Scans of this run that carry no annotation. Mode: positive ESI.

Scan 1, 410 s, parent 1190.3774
strong (>30%): 760.5867 786.6030 808.5859 810.6086
medium (5-30%): 184.0727 782.5651 809.6064 811.6131 832.5911 1190.3680

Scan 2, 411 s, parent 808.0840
strong (>30%): 184.0725 786.6098 787.6101 788.6146
medium (5-30%): 625.5195 749.5153
weak (<5%): 185.0747 603.5406

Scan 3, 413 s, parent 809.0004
strong (>30%): 184.0721 625.5193 749.5127
medium (5-30%): 146.9798 603.5374 626.5223 750.5140 786.6046 787.6072 788.6141

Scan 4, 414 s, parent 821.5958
strong (>30%): 184.0720 810.6064
medium (5-30%): 185.0740 194.0562 628.5414 649.5167 773.5137 787.6124 809.5873 811.6105

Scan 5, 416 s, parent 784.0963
strong (>30%): 184.0727
weak (<5%): 185.0748

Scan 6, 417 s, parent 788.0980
strong (>30%): 184.0727
medium (5-30%): 185.0759
weak (<5%): 124.9991 186.0776

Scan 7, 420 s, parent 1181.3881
strong (>30%): 786.6061 808.5893 1181.3837
medium (5-30%): 742.5748 760.6110 768.5853 774.5934 787.6063 809.6010 812.6099

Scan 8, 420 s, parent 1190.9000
strong (>30%): 1190.8882
medium (5-30%): 774.6131 783.5673 786.5911 786.6435 787.6021 796.5916 808.5877 809.5918 811.6191

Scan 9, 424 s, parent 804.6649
strong (>30%): 746.6095
medium (5-30%): 184.0720

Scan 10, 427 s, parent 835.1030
strong (>30%): 651.5302 652.5342 775.5257 776.5310
medium (5-30%): 146.9804 184.0728 629.5561 630.5557 812.6239 835.1040

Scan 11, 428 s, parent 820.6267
strong (>30%): 762.6050 820.6281
medium (5-30%): 184.0726

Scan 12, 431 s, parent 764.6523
strong (>30%): 184.0725 185.0754
medium (5-30%): 186.0770 579.5386 762.1740

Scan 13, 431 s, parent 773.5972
strong (>30%): 184.0720 762.6013
medium (5-30%): 185.0750 632.5681 725.5162
weak (<5%): 630.5536 771.1426

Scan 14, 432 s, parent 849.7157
strong (>30%): 762.6050
medium (5-30%): 184.0730 791.6320

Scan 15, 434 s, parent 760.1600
strong (>30%): 184.0727
weak (<5%): 185.0752

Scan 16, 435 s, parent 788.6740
strong (>30%): 184.0717 786.1071
medium (5-30%): 124.9989 184.8561 185.0652 185.1670 524.3729
weak (<5%): 86.0962 184.9665 605.5522

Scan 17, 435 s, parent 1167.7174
strong (>30%): 616.1797 1167.7140
medium (5-30%): 640.6300 788.6218
weak (<5%): 788.5951 964.7205

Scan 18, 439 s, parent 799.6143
strong (>30%): 184.0721 788.6198
medium (5-30%): 627.5354 751.5293 789.6278

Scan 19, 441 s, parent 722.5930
strong (>30%): 581.5436
medium (5-30%): 579.5375 580.5412

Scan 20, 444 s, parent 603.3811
strong (>30%): 279.1167 369.3448
medium (5-30%): 93.0682 335.1773

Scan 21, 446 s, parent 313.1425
strong (>30%): 91.0538 149.0226
medium (5-30%): 205.0864 239.0703
weak (<5%): 269.0408

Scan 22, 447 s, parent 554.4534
strong (>30%): 369.3515
medium (5-30%): 536.5358 554.4606
weak (<5%): 265.2724 537.4380 537.5334

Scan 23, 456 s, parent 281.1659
strong (>30%): 149.0219 150.0256 151.0273 281.1663
medium (5-30%): 206.0893 207.0916
weak (<5%): 205.0839

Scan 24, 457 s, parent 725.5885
strong (>30%): 665.4662
medium (5-30%): 59.0607 413.2784 496.2652 553.3336 596.3652 609.4006 652.4255 664.4483 708.4888

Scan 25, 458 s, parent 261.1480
strong (>30%): 98.9754 99.9817 158.9954 226.1903
medium (5-30%): 139.9971 140.9775 141.0052 159.9966 201.0280 201.0619

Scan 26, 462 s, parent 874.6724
strong (>30%): 816.6552 874.6802
medium (5-30%): 184.0722 787.6714

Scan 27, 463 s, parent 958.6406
strong (>30%): 663.4528
medium (5-30%): 607.4048 680.4747
weak (<5%): 819.6573

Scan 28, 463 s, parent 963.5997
strong (>30%): 685.4362
medium (5-30%): 467.2664 756.5715 946.6670 963.5948

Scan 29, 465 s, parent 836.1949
strong (>30%): 652.6030 653.6071 776.5977 777.6005

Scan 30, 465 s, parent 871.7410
strong (>30%): 813.6900
medium (5-30%): 184.0727 871.7428

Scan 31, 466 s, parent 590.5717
strong (>30%): 590.5718
medium (5-30%): 195.1214
weak (<5%): 89.0605 133.0853 177.1104 377.3324 391.3452 573.4036

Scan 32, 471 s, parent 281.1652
strong (>30%): 149.0225 150.0258 151.0268
medium (5-30%): 206.0899 207.0915 281.1647

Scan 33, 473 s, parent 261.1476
strong (>30%): 98.9751 99.9774 159.9985 220.0496
medium (5-30%): 95.0863 140.0017 174.1085 178.0941 220.0888 243.1669

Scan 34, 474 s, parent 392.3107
strong (>30%): 149.0226 150.0257
medium (5-30%): 167.0326 168.0357 280.1614
weak (<5%): 279.1612

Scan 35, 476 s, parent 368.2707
strong (>30%): 88.1121 89.1161
medium (5-30%): 90.1163 102.0904 302.1544 351.2394 351.2991
weak (<5%): 323.3105

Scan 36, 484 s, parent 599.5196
strong (>30%): 59.0620 231.0988 453.3278 510.4086 581.5550
medium (5-30%): 370.3440 413.2548 453.3474 539.4684 582.4837

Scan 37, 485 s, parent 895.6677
strong (>30%): 617.5110
medium (5-30%): 184.0723 219.1730 220.1785 255.1390 301.1434 766.4424 808.6057 822.4954 878.5633

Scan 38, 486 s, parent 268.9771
strong (>30%): 166.9501 268.9791
medium (5-30%): 104.9935 164.9510 168.1078 186.9907 194.9583 227.1402 252.1501 252.1938

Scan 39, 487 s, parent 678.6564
strong (>30%): 678.6555
medium (5-30%): 59.0620 580.5365 617.1796 618.1802 643.5326
weak (<5%): 563.5477 602.5841 620.5799 661.4767

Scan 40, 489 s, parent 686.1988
strong (>30%): 149.0211 279.1595 391.2850 686.2047
medium (5-30%): 167.0329 205.0844 431.0882
weak (<5%): 341.0176 343.0198

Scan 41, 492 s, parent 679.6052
strong (>30%): 59.0615 581.5355 619.1855
medium (5-30%): 369.3554 602.5670 603.5776 618.1690 618.1932 662.4561 662.6790

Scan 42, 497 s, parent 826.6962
strong (>30%): 778.6153 815.7073
medium (5-30%): 184.0738 279.1588 419.3536 475.4219 548.4940 767.5498 809.6548 816.6857

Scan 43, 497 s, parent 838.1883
strong (>30%): 654.6204 655.6230 778.6132 779.6133
medium (5-30%): 838.1902

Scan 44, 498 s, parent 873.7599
strong (>30%): 815.7036
medium (5-30%): 184.0703 645.6281 786.5896 786.6297 813.5647 815.6328
weak (<5%): 268.9761 813.5212

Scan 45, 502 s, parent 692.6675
strong (>30%): 301.1408 413.2652 414.2700
medium (5-30%): 302.1447 692.6674

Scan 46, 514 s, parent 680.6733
strong (>30%): 663.4558 680.6652
medium (5-30%): 495.2661 551.3291 607.3917
weak (<5%): 59.0621

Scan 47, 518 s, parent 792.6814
strong (>30%): 792.6764
medium (5-30%): 88.1111 310.3111 385.2744 493.3892 519.4063
weak (<5%): 603.5466 641.5579 651.5439 775.6603

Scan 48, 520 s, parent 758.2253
strong (>30%): 758.2234
medium (5-30%): 184.0724 281.0509 429.0900 503.1105
weak (<5%): 147.0645 221.0845 341.0172 355.0699 415.0358

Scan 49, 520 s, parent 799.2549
strong (>30%): 391.2846 799.2612
medium (5-30%): 149.0225 167.0339 392.2907
weak (<5%): 59.0619 150.0284 279.1519 712.6530 737.4648

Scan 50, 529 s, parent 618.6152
strong (>30%): 618.6192
medium (5-30%): 264.2670 600.6182
weak (<5%): 250.2525 252.2613 252.2769 282.2755 354.3747 559.1733 601.5668

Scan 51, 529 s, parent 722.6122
strong (>30%): 369.3524 722.6141
medium (5-30%): 687.5772 705.5024 705.5845

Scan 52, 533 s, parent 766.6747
strong (>30%): 766.6633
medium (5-30%): 88.1113 282.2745 580.5574 581.5420 749.5023
weak (<5%): 619.5007 625.5112 625.5369 725.5534

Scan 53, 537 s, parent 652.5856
strong (>30%): 634.6429
medium (5-30%): 264.2676 265.2720 266.2751 616.6329

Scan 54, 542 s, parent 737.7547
strong (>30%): 737.7498
medium (5-30%): 88.1121 579.5368 632.6362 702.5817
weak (<5%): 264.2669 432.2870 650.6497 720.5226 720.5908

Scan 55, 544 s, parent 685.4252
strong (>30%): 685.4280
medium (5-30%): 617.1855
weak (<5%): 317.2114 429.0845 430.0905 595.1685 616.2012 639.1488 639.1712 644.2979

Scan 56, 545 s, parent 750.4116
strong (>30%): 709.3831
medium (5-30%): 88.1123 617.1806 750.4066

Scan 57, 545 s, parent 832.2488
strong (>30%): 832.2458
medium (5-30%): 281.0514 355.0695
weak (<5%): 221.0843 341.0162 415.0358 429.0917 503.1066 649.5158 773.5157

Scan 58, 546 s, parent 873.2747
strong (>30%): 873.2691
medium (5-30%): 786.6026
weak (<5%): 59.0615 184.0716 268.9783 813.1853 813.4398 813.5128 838.7110 856.7020

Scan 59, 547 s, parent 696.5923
strong (>30%): 369.3534 581.5427 696.5979
medium (5-30%): 293.2110 311.2213 678.6769 679.5825
weak (<5%): 579.5501 636.1633 660.6620

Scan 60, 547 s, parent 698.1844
strong (>30%): 638.1619 698.1812
medium (5-30%): 521.1443 594.1659 656.1743

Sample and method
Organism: Mus musculus
Sample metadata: time: 24 weeks of age; strain: C57BL/6; material: plasma; treatment: high-fat diet, diet reversed to control
Dataset: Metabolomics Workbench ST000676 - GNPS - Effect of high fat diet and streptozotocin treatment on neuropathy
